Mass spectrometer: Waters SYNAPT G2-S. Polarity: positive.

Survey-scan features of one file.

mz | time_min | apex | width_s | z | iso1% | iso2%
346.0406 | 1.06 | 4.8e3 | 26 | - | - | -
262.1280 | 1.06 | 4.6e3 | 34 | - | - | -
362.0134 | 1.06 | 2.9e3 | 25 | - | - | -
330.0737 | 1.06 | 2.3e3 | 16 | - | - | -
304.1610 | 1.06 | 1.6e3 | 21 | - | - | -
116.0705 | 1.06 | 1.6e3 | 38 | - | - | -
204.1229 | 1.12 | 7.5e3 | 29 | - | - | -
217.0682 | 1.12 | 6.2e3 | 29 | - | - | -
347.0236 | 1.12 | 5.2e3 | 29 | - | - | -
402.0183 | 1.12 | 3.6e3 | 29 | - | - | -
186.0871 | 1.12 | 3.5e3 | 24 | - | - | -
183.1127 | 1.12 | 3.2e3 | 21 | - | - | -
234.9974 | 1.12 | 2.8e3 | 38 | - | - | -
148.0604 | 1.12 | 2.8e3 | 16 | - | - | -
230.1862 | 1.12 | 2.5e3 | 34 | - | - | -
277.1026 | 1.12 | 2.3e3 | 29 | - | - | -
401.9889 | 1.12 | 2.2e3 | 25 | - | - | -
308.0903 | 1.12 | 2.0e3 | 29 | - | - | -
400.1319 | 1.12 | 1.8e3 | 12 | - | - | -
408.9872 | 1.12 | 1.6e3 | 33 | - | - | -
739.0971 | 1.12 | 1.6e3 | 17 | - | - | -
510.1218 | 1.12 | 1.6e3 | 21 | - | - | -
602.0872 | 1.12 | 1.4e3 | 34 | - | - | -
424.0019 | 1.12 | 1.3e3 | 21 | - | - | -
310.1745 | 1.12 | 8.7e2 | 58 | - | - | -
658.0515 | 1.12 | 8.1e2 | 24 | - | - | -
169.0355 | 1.20 | 3.1e3 | 17 | - | - | -
180.0995 | 1.20 | 2.9e3 | 33 | - | - | -
133.0317 | 1.20 | 2.6e3 | 24 | - | - | -
717.1114 | 1.20 | 2.5e3 | 29 | - | - | -
146.0606 | 1.20 | 2.3e3 | 21 | - | - | -
406.1211 | 1.20 | 1.5e3 | 17 | - | - | -
733.1055 | 1.20 | 1.4e3 | 17 | - | - | -
203.1026 | 1.20 | 1.3e3 | 17 | - | - | -
620.0971 | 1.20 | 1.2e3 | 25 | - | - | -
192.0654 | 1.20 | 1.2e3 | 17 | - | - | -
275.1597 | 1.20 | 1.2e3 | 17 | - | - | -
232.0833 | 1.20 | 1.1e3 | 29 | - | - | -
498.9545 | 1.20 | 1.1e3 | 25 | - | - | -
237.1343 | 1.20 | 8.8e2 | 24 | - | - | -
